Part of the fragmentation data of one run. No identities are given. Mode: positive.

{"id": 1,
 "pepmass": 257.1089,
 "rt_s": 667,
 "ms2": [[123.083, 98], [144.981, 75], [145.115, 83], [173.108, 67], [189.089, 100], [197.104, 85], [207.135, 79], [223.127, 83], [255.165, 90]]}

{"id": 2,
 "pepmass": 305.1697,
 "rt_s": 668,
 "ms2": [[137.067, 51], [146.116, 43], [149.024, 53], [174.209, 62], [212.235, 40], [214.803, 43], [237.123, 37], [237.151, 51], [303.105, 100], [303.139, 91], [303.216, 61]]}

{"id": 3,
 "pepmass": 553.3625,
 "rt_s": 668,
 "ms2": [[156.073, 7], [156.105, 7], [243.943, 7], [252.274, 9], [254.282, 13], [269.300, 7], [283.971, 8], [298.347, 11], [306.005, 10], [312.327, 10], [321.149, 7], [370.241, 7], [393.018, 9], [401.953, 7], [414.979, 8], [417.752, 7], [426.230, 9], [430.910, 8], [441.228, 12], [451.498, 7], [465.237, 8], [483.264, 7], [484.262, 8], [489.452, 8], [492.554, 13], [497.276, 100], [498.284, 32], [499.286, 17], [499.327, 7], [541.764, 7], [550.271, 7], [550.625, 52], [550.707, 8], [551.354, 62], [551.631, 16], [551.831, 13]]}

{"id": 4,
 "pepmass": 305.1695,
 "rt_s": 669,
 "ms2": [[140.134, 100], [213.234, 92], [236.949, 68], [249.177, 80], [303.108, 100], [303.199, 76], [303.223, 70]]}

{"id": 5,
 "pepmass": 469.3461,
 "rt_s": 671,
 "ms2": [[116.051, 33], [129.983, 47], [132.986, 32], [136.111, 27], [145.098, 25], [171.006, 25], [172.114, 61], [174.114, 29], [187.058, 26], [197.974, 27], [200.947, 25], [226.953, 44], [227.962, 29], [243.243, 35], [243.937, 25], [251.282, 24], [265.963, 100], [273.062, 29], [286.032, 28], [294.936, 28], [329.172, 27], [333.942, 26], [339.395, 24], [369.896, 24], [399.218, 26], [400.179, 26], [405.122, 24], [427.268, 51], [427.307, 28], [435.324, 26], [466.319, 62], [466.528, 82], [466.817, 64], [467.359, 45], [467.498, 41], [467.798, 29]]}

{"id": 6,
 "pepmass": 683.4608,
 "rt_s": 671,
 "ms2": [[158.959, 83], [169.081, 50], [208.998, 42], [226.951, 84], [243.943, 52], [249.151, 44], [254.282, 47], [268.967, 55], [270.971, 49], [273.128, 49], [302.203, 63], [307.186, 42], [343.915, 50], [357.077, 55], [362.925, 42], [375.188, 43], [379.909, 43], [400.378, 43], [430.269, 45], [434.162, 63], [441.202, 43], [447.899, 100], [461.433, 43], [477.328, 47], [488.866, 44], [530.864, 49], [550.959, 43], [551.286, 44], [611.417, 56], [613.349, 44], [614.378, 49], [616.585, 45], [639.086, 58], [650.430, 59], [678.523, 53], [681.543, 49]]}

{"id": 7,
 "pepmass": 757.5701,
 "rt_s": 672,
 "ms2": [[123.098, 21], [158.961, 37], [197.971, 21], [226.950, 100], [228.205, 24], [248.154, 32], [264.146, 34], [265.960, 23], [289.145, 21], [327.193, 26], [341.867, 21], [352.923, 21], [362.921, 39], [381.913, 30], [401.936, 25], [403.218, 22], [415.278, 21], [418.989, 24], [441.323, 31], [447.901, 40], [469.323, 21], [469.922, 22], [488.882, 44], [589.461, 26], [621.432, 26], [621.477, 23], [634.867, 23], [669.430, 21], [671.543, 23], [705.691, 24], [728.525, 28], [753.588, 21], [755.387, 22], [755.453, 100], [755.536, 26], [755.688, 29]]}

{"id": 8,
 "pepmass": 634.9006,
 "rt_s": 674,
 "ms2": [[132.958, 10], [158.965, 50], [163.971, 10], [186.215, 10], [213.073, 11], [226.951, 100], [247.173, 11], [261.137, 10], [264.217, 12], [265.960, 11], [270.274, 11], [283.265, 12], [294.937, 25], [302.222, 10], [319.236, 10], [362.926, 100], [410.982, 10], [430.911, 80], [431.919, 18], [434.950, 10], [438.176, 12], [498.905, 33], [499.910, 10], [508.214, 12], [515.891, 10], [563.279, 17], [566.390, 10], [567.309, 13], [573.401, 11], [586.517, 10], [598.895, 18], [605.977, 10], [631.104, 12], [631.382, 10], [632.103, 15], [633.148, 11]]}

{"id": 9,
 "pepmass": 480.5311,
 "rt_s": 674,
 "ms2": [[123.941, 11], [135.004, 12], [149.019, 11], [158.962, 14], [226.950, 13], [228.235, 12], [228.816, 11], [250.145, 11], [254.285, 13], [256.253, 13], [256.275, 14], [256.300, 12], [257.263, 12], [280.083, 11], [312.070, 11], [312.344, 16], [345.948, 12], [351.179, 12], [371.048, 11], [373.909, 17], [411.281, 14], [413.264, 12], [419.229, 13], [434.336, 12], [435.053, 12], [439.135, 13], [440.219, 11], [441.298, 100], [442.155, 12], [442.295, 26], [442.866, 13], [443.009, 15], [477.243, 13], [477.289, 23], [477.510, 13], [478.484, 13]]}

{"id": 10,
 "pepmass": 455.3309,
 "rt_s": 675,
 "ms2": [[125.020, 61], [137.083, 41], [148.000, 58], [151.118, 53], [172.114, 100], [184.889, 46], [210.069, 41], [215.100, 35], [240.091, 43], [252.062, 47], [252.876, 34], [265.064, 38], [271.895, 43], [284.329, 41], [315.153, 41], [320.864, 27], [324.349, 33], [329.135, 45], [347.196, 39], [385.169, 43], [385.229, 35], [391.189, 41], [395.118, 41], [413.262, 56], [414.280, 48], [415.310, 45], [438.230, 40], [452.509, 81], [452.791, 52], [453.226, 33], [453.280, 41], [453.519, 34], [453.788, 65]]}

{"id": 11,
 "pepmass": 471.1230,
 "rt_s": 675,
 "ms2": [[116.052, 9], [117.052, 7], [129.985, 6], [135.001, 7], [155.141, 6], [158.963, 8], [171.003, 7], [172.115, 34], [173.071, 8], [173.116, 7], [173.149, 6], [174.033, 6], [174.111, 7], [186.084, 8], [197.970, 7], [202.988, 8], [226.958, 6], [265.960, 6], [268.027, 6], [297.339, 6], [312.805, 8], [333.936, 6], [337.970, 6], [377.175, 7], [383.158, 7], [405.113, 6], [422.224, 7], [468.314, 6], [468.799, 9], [469.094, 6], [469.255, 12], [469.326, 100], [469.383, 30], [469.486, 7]]}

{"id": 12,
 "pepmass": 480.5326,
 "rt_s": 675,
 "ms2": [[158.962, 17], [196.978, 17], [226.945, 21], [228.230, 43], [229.234, 19], [256.264, 51], [270.282, 18], [311.697, 25], [314.071, 19], [315.156, 17], [333.096, 17], [343.140, 16], [371.167, 19], [391.169, 16], [392.299, 18], [413.195, 17], [413.229, 12], [417.258, 16], [441.300, 100], [442.299, 61], [442.686, 20], [467.143, 17], [477.322, 16], [477.513, 15], [478.311, 17], [478.377, 14]]}

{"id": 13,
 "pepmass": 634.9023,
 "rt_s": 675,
 "ms2": [[130.985, 8], [135.006, 10], [144.990, 12], [158.964, 33], [201.079, 10], [210.996, 9], [216.131, 12], [226.952, 100], [251.099, 13], [257.254, 8], [296.996, 10], [311.292, 25], [311.925, 10], [321.276, 12], [322.333, 10], [327.999, 10], [362.924, 43], [363.927, 9], [364.952, 10], [413.280, 9], [427.894, 8], [430.912, 49], [431.920, 8], [457.299, 9], [505.279, 9], [510.543, 10], [561.281, 12], [562.286, 10], [566.883, 9], [571.320, 19], [599.284, 9], [631.106, 16], [632.123, 15], [632.267, 9], [633.114, 11], [633.397, 9]]}

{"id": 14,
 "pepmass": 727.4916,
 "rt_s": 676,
 "ms2": [[116.049, 38], [126.052, 45], [151.123, 37], [158.962, 52], [160.052, 37], [177.144, 37], [197.976, 43], [217.039, 42], [218.910, 37], [226.078, 43], [226.952, 62], [227.025, 36], [235.131, 37], [252.874, 49], [258.100, 43], [287.242, 49], [309.198, 37], [319.236, 43], [337.107, 41], [352.899, 76], [371.162, 44], [383.333, 36], [441.280, 36], [458.969, 40], [462.446, 38], [463.276, 37], [490.829, 37], [498.903, 43], [506.022, 45], [601.268, 37], [643.363, 38], [678.765, 40], [685.434, 100], [686.436, 82], [714.529, 37], [724.591, 64]]}

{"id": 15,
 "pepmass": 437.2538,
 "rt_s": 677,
 "ms2": [[149.025, 86], [158.959, 74], [207.006, 50], [213.987, 57], [226.950, 68], [315.158, 65], [320.862, 100], [368.951, 60], [371.161, 40], [372.168, 58], [389.173, 63], [396.156, 57], [401.677, 76], [411.257, 53], [417.190, 65], [419.253, 50], [434.730, 60], [434.759, 54], [435.145, 67], [435.220, 54], [435.336, 79]]}

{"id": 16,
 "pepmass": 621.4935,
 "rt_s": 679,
 "ms2": [[132.984, 41], [139.037, 79], [148.006, 51], [153.053, 94], [155.030, 48], [158.962, 44], [159.970, 42], [199.129, 44], [202.128, 41], [211.056, 72], [217.119, 47], [256.964, 46], [257.082, 41], [269.104, 47], [281.138, 40], [282.324, 39], [291.192, 43], [304.083, 47], [337.203, 44], [340.363, 100], [352.277, 46], [391.284, 50], [394.265, 59], [407.273, 58], [451.227, 39], [470.385, 39], [472.913, 41], [477.349, 74], [478.377, 44], [508.363, 41], [510.433, 40], [513.342, 39], [519.369, 63], [548.440, 53], [619.390, 57], [619.398, 88]]}

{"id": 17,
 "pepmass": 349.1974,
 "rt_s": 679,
 "ms2": [[107.086, 60], [138.041, 96], [197.154, 55], [218.179, 54], [265.962, 48], [271.824, 85], [281.098, 64], [301.745, 67], [347.176, 45], [347.217, 54], [347.249, 100]]}

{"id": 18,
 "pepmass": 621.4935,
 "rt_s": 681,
 "ms2": [[66.905, 28], [130.165, 29], [174.088, 27], [185.114, 31], [207.100, 45], [211.056, 40], [253.116, 27], [265.959, 39], [304.277, 30], [309.331, 26], [352.884, 26], [355.023, 27], [362.923, 27], [367.207, 32], [394.265, 31], [404.914, 26], [407.286, 41], [408.274, 34], [455.413, 38], [460.797, 31], [477.355, 57], [486.374, 28], [490.293, 27], [519.360, 35], [538.259, 26], [548.406, 40], [569.459, 26], [603.460, 69], [604.486, 27], [618.468, 28], [618.510, 41], [619.363, 72], [619.407, 71], [619.460, 100], [619.527, 31], [619.713, 29]]}

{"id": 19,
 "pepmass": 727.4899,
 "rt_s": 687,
 "ms2": [[158.962, 39], [159.965, 36], [217.198, 41], [226.953, 51], [252.875, 39], [254.879, 38], [276.986, 41], [278.103, 39], [285.300, 41], [294.951, 49], [362.944, 42], [377.087, 42], [405.880, 44], [406.293, 39], [409.133, 38], [411.007, 36], [411.265, 36], [425.248, 42], [436.429, 38], [444.405, 38], [447.898, 39], [449.344, 38], [455.273, 36], [463.256, 51], [486.923, 41], [488.831, 48], [567.300, 43], [642.424, 51], [675.427, 49], [685.434, 81], [686.442, 100], [687.478, 53], [698.485, 47], [725.450, 44], [725.543, 53], [725.599, 51]]}

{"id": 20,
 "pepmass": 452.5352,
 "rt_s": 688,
 "ms2": [[141.129, 100], [153.128, 44], [158.967, 40], [225.090, 43], [230.245, 43], [232.980, 78], [241.271, 52], [242.287, 59], [250.910, 48], [259.881, 51], [298.931, 42], [301.938, 52], [311.318, 51], [329.150, 62], [329.183, 44], [337.850, 42], [363.157, 41], [371.156, 99], [383.315, 76], [385.181, 32], [413.180, 49], [413.261, 43], [432.249, 50], [449.310, 45], [450.319, 40]]}

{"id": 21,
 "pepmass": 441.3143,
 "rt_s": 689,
 "ms2": [[107.051, 29], [134.997, 29], [135.022, 30], [173.076, 39], [211.002, 32], [215.252, 26], [237.110, 26], [243.247, 25], [275.101, 27], [315.154, 30], [330.174, 26], [358.948, 32], [371.162, 36], [372.178, 26], [379.188, 26], [397.191, 26], [397.262, 27], [398.088, 25], [412.004, 31], [437.248, 31], [438.230, 66], [438.316, 29], [438.453, 27], [438.501, 49], [439.148, 26], [439.249, 36], [439.303, 64], [439.344, 29], [439.387, 26], [439.459, 19], [439.500, 100]]}

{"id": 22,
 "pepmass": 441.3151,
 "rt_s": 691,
 "ms2": [[135.000, 47], [172.007, 40], [186.965, 62], [197.199, 48], [264.896, 39], [270.084, 47], [270.977, 41], [280.084, 38], [315.143, 42], [356.069, 62], [369.218, 38], [371.162, 72], [372.164, 37], [401.280, 38], [438.244, 47], [438.397, 37], [438.504, 76], [439.247, 56], [439.343, 38], [439.447, 58], [439.503, 100]]}

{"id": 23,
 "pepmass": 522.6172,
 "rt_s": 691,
 "ms2": [[90.976, 31], [130.156, 29], [133.986, 37], [157.141, 43], [254.282, 35], [256.257, 54], [257.148, 32], [270.314, 84], [281.044, 30], [282.315, 28], [283.310, 31], [297.343, 36], [317.050, 37], [321.851, 29], [353.128, 30], [385.948, 31], [388.847, 30], [436.474, 30], [441.339, 30], [453.164, 29], [455.304, 100], [456.317, 28], [464.512, 28], [478.537, 42], [479.525, 29], [480.515, 45], [486.760, 40], [488.280, 36], [489.336, 32], [518.298, 36], [519.831, 28], [520.325, 60], [520.575, 58]]}

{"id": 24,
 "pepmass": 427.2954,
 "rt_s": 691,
 "ms2": [[90.989, 7], [150.129, 8], [158.965, 30], [226.953, 100], [227.262, 9], [245.085, 7], [294.941, 10], [311.297, 6], [312.295, 6], [352.253, 7], [357.148, 15], [361.225, 7], [383.211, 6], [408.461, 8], [424.296, 7], [425.219, 7], [425.268, 9], [425.305, 7]]}

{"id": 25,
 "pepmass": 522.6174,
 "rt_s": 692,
 "ms2": [[122.094, 36], [150.141, 36], [225.116, 38], [226.952, 58], [240.234, 40], [252.868, 38], [254.971, 38], [255.304, 40], [300.067, 38], [320.869, 42], [329.164, 38], [385.304, 48], [388.857, 45], [419.200, 34], [422.491, 38], [441.304, 78], [455.271, 43], [455.316, 100], [456.316, 57], [457.321, 62], [465.521, 43], [467.256, 41], [479.300, 34], [480.513, 63], [481.511, 45], [483.338, 43], [484.344, 41], [506.533, 45], [508.528, 39], [517.724, 34], [520.327, 56], [520.559, 57], [520.811, 38]]}

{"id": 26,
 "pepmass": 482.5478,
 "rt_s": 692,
 "ms2": [[121.117, 18], [158.959, 18], [170.086, 17], [175.949, 19], [214.211, 15], [231.085, 17], [254.284, 48], [255.288, 23], [256.270, 13], [265.966, 14], [276.244, 14], [279.103, 15], [281.167, 16], [284.290, 14], [298.092, 15], [315.152, 15], [318.263, 24], [343.225, 22], [345.020, 14], [361.312, 14], [372.161, 14], [414.261, 17], [417.206, 17], [437.498, 16], [441.299, 88], [442.163, 14], [442.300, 64], [443.323, 18], [444.293, 9], [463.234, 17], [464.505, 14], [478.820, 14], [479.246, 20], [479.321, 18], [479.443, 17], [480.513, 100]]}

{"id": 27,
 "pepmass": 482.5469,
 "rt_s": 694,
 "ms2": [[122.096, 14], [151.138, 11], [182.194, 12], [183.213, 12], [199.104, 16], [210.121, 11], [224.094, 11], [226.948, 10], [228.229, 12], [229.241, 10], [254.283, 20], [255.287, 16], [258.277, 10], [259.119, 10], [261.070, 11], [271.158, 13], [281.174, 11], [281.932, 15], [283.314, 10], [286.310, 10], [287.314, 10], [299.003, 10], [311.111, 14], [321.331, 10], [338.384, 11], [342.272, 12], [347.241, 11], [397.147, 23], [408.260, 11], [411.245, 10], [413.290, 13], [438.473, 10], [441.301, 100], [442.302, 54], [480.241, 10], [480.516, 36]]}

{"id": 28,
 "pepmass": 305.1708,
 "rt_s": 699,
 "ms2": [[99.006, 45], [167.005, 39], [172.982, 36], [232.091, 38], [236.985, 36], [265.150, 44], [303.100, 35], [303.146, 100], [303.194, 37]]}

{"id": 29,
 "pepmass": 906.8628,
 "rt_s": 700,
 "ms2": [[122.092, 8], [158.960, 16], [178.022, 8], [192.094, 8], [225.042, 8], [226.950, 100], [227.956, 12], [272.191, 9], [282.961, 10], [284.088, 8], [311.293, 12], [362.925, 24], [394.918, 8], [397.227, 9], [399.125, 8], [404.926, 11], [465.224, 8], [469.918, 8], [494.566, 20], [496.246, 8], [498.899, 21], [498.949, 8], [521.271, 9], [634.875, 15], [675.603, 8], [702.862, 27], [742.866, 9], [766.949, 9], [770.846, 10], [838.835, 15], [862.367, 8], [873.776, 9], [903.580, 22], [903.676, 8], [904.569, 16], [905.152, 9]]}

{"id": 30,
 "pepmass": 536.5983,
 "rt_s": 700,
 "ms2": [[116.060, 45], [151.077, 33], [158.150, 31], [158.967, 46], [184.890, 31], [205.104, 34], [220.064, 33], [226.952, 36], [228.967, 47], [254.284, 36], [255.308, 39], [265.961, 67], [267.094, 33], [283.264, 32], [284.291, 100], [285.341, 32], [332.150, 30], [367.138, 32], [375.254, 34], [401.904, 33], [425.868, 31], [469.288, 32], [469.356, 54], [471.272, 37], [473.112, 34], [482.520, 52], [493.552, 32], [507.318, 44], [507.470, 33], [532.869, 44], [533.288, 33], [533.321, 32], [533.364, 73], [533.448, 31], [534.093, 38], [534.568, 57]]}

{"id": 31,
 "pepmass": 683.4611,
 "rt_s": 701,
 "ms2": [[139.069, 32], [150.128, 67], [158.964, 71], [187.055, 39], [226.247, 45], [226.952, 65], [227.956, 32], [237.111, 32], [238.224, 38], [243.176, 38], [245.113, 41], [285.173, 37], [285.240, 33], [297.278, 48], [300.968, 32], [342.946, 45], [354.341, 35], [377.188, 39], [379.902, 42], [399.208, 32], [409.943, 32], [441.302, 38], [447.893, 52], [477.176, 34], [481.878, 36], [495.243, 34], [498.802, 42], [557.433, 41], [597.317, 69], [597.392, 41], [613.332, 50], [617.866, 38], [680.757, 34], [681.385, 66], [681.402, 37], [681.560, 100]]}

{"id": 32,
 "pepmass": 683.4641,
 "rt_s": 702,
 "ms2": [[129.988, 42], [147.077, 64], [189.085, 40], [218.926, 44], [226.949, 100], [243.132, 48], [249.195, 47], [253.169, 53], [264.162, 46], [285.112, 48], [300.967, 75], [309.989, 43], [341.414, 59], [349.912, 52], [385.171, 41], [426.923, 40], [430.929, 55], [437.260, 55], [452.524, 54], [463.375, 42], [477.105, 43], [496.590, 41], [502.831, 40], [534.220, 57], [539.629, 43], [573.782, 45], [609.917, 39], [613.327, 66], [613.359, 45], [618.468, 41], [620.459, 40], [652.384, 44], [652.877, 46], [681.378, 60], [681.418, 48], [681.568, 40]]}

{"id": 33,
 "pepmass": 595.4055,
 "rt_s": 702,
 "ms2": [[158.964, 100], [178.051, 24], [226.954, 38], [227.959, 24], [248.213, 32], [252.875, 23], [268.297, 26], [282.317, 62], [304.974, 24], [311.300, 28], [325.029, 28], [330.896, 29], [333.136, 24], [340.348, 25], [342.205, 24], [359.366, 24], [362.923, 55], [399.251, 28], [430.913, 49], [434.348, 31], [460.996, 26], [492.553, 45], [493.569, 50], [509.322, 36], [525.289, 42], [526.294, 26], [526.782, 24], [527.316, 25], [550.587, 34], [552.407, 24], [555.451, 30], [580.427, 26], [592.479, 25], [592.630, 28], [592.870, 29], [593.642, 41]]}

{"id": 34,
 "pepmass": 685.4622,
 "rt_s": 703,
 "ms2": [[107.971, 8], [129.985, 8], [136.113, 7], [158.965, 12], [226.952, 37], [237.971, 7], [242.921, 7], [243.178, 7], [265.957, 10], [268.996, 7], [271.157, 7], [283.262, 11], [344.985, 8], [361.977, 8], [379.918, 7], [397.959, 8], [405.229, 7], [411.308, 7], [429.259, 15], [430.257, 12], [430.334, 9], [483.034, 7], [486.904, 7], [486.948, 7], [498.871, 7], [520.256, 9], [529.044, 7], [537.915, 8], [547.017, 7], [549.473, 7], [597.322, 7], [634.878, 10], [640.378, 7], [640.937, 8], [649.418, 7], [683.430, 100]]}

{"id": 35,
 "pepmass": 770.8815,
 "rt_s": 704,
 "ms2": [[110.103, 10], [128.975, 11], [133.064, 12], [158.964, 14], [159.105, 9], [187.136, 8], [226.949, 100], [226.995, 8], [249.138, 9], [251.130, 9], [284.963, 10], [294.942, 9], [300.104, 12], [331.130, 11], [336.928, 11], [362.925, 25], [368.216, 9], [430.914, 30], [431.915, 11], [477.257, 8], [498.908, 50], [566.877, 30], [567.910, 10], [573.438, 11], [624.420, 8], [625.310, 10], [634.876, 14], [655.390, 9], [690.620, 10], [702.859, 9], [740.251, 8], [747.812, 11], [767.475, 9], [767.539, 13], [767.737, 11], [768.815, 9]]}

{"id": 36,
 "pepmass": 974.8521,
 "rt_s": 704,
 "ms2": [[136.113, 10], [158.965, 14], [187.131, 8], [225.068, 8], [226.261, 9], [226.950, 100], [227.085, 8], [269.156, 10], [315.174, 9], [362.928, 29], [367.076, 8], [385.220, 9], [408.323, 7], [413.891, 9], [430.913, 34], [434.123, 10], [441.304, 25], [447.922, 10], [465.269, 8], [489.890, 9], [545.454, 9], [566.887, 13], [600.853, 8], [611.790, 9], [634.859, 15], [642.086, 8], [702.862, 9], [757.727, 8], [770.843, 24], [771.892, 9], [771.964, 8], [804.844, 8], [838.829, 17], [924.813, 10], [971.719, 15], [971.897, 10]]}

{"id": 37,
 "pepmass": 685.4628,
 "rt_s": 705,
 "ms2": [[156.087, 8], [156.104, 7], [158.962, 15], [174.995, 8], [195.089, 7], [214.971, 7], [226.950, 9], [242.930, 8], [243.941, 7], [244.118, 11], [259.185, 7], [265.960, 9], [283.259, 10], [298.734, 7], [308.186, 7], [341.248, 7], [350.209, 7], [383.210, 11], [384.217, 12], [429.256, 27], [430.257, 18], [441.309, 8], [447.909, 9], [479.102, 7], [497.259, 7], [583.311, 7], [608.388, 7], [664.443, 11], [670.554, 8], [680.113, 7], [681.556, 7], [682.585, 8], [683.431, 100], [683.559, 10], [683.633, 9]]}

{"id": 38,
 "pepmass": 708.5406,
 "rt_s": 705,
 "ms2": [[158.967, 11], [166.051, 9], [226.952, 13], [232.994, 8], [258.109, 7], [265.961, 9], [268.992, 8], [288.697, 9], [315.054, 8], [327.081, 8], [329.221, 9], [366.973, 8], [419.154, 9], [431.920, 8], [439.200, 20], [451.223, 10], [491.786, 8], [495.265, 100], [496.268, 39], [497.267, 16], [534.335, 8], [551.327, 47], [552.329, 21], [569.053, 8], [583.878, 8], [607.386, 16], [608.398, 24], [645.525, 7], [647.893, 8], [663.450, 85], [664.457, 29], [665.531, 7], [666.451, 9], [705.457, 8], [705.555, 8], [706.497, 16]]}

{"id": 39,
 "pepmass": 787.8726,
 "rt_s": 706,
 "ms2": [[122.096, 100], [123.100, 8], [125.106, 8], [127.093, 7], [130.158, 46], [215.030, 7], [226.951, 32], [243.938, 10], [252.915, 7], [288.103, 7], [309.029, 7], [320.153, 7], [351.249, 7], [362.925, 6], [447.918, 9], [451.999, 7], [453.265, 6], [469.921, 7], [495.257, 10], [515.898, 15], [566.881, 7], [583.890, 10], [617.310, 8], [651.854, 9], [651.906, 7], [663.450, 10], [692.845, 7], [741.161, 7], [765.410, 7], [784.538, 12], [784.607, 7], [785.470, 10], [785.508, 10], [785.558, 14], [785.672, 9], [786.048, 13]]}

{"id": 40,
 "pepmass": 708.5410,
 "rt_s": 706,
 "ms2": [[107.971, 3], [135.119, 3], [158.962, 4], [172.038, 2], [187.060, 3], [226.950, 5], [243.265, 3], [251.036, 3], [265.976, 3], [300.970, 3], [345.855, 3], [362.930, 3], [383.139, 6], [434.327, 2], [439.202, 24], [440.204, 13], [495.264, 100], [495.353, 3], [495.474, 3], [496.269, 26], [497.270, 8], [498.280, 3], [551.329, 56], [552.329, 21], [553.326, 7], [607.392, 21], [608.393, 7], [657.180, 3], [663.453, 67], [663.555, 3], [664.456, 20], [665.459, 9], [666.462, 3], [705.523, 4], [706.134, 2], [706.516, 3]]}

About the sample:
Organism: Cyanobacteria
MS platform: maXis
Preparation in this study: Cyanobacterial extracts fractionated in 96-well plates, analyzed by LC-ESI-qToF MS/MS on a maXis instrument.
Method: LC-ESI-qToF MS/MS, maXis
Data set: Cyanobacteria
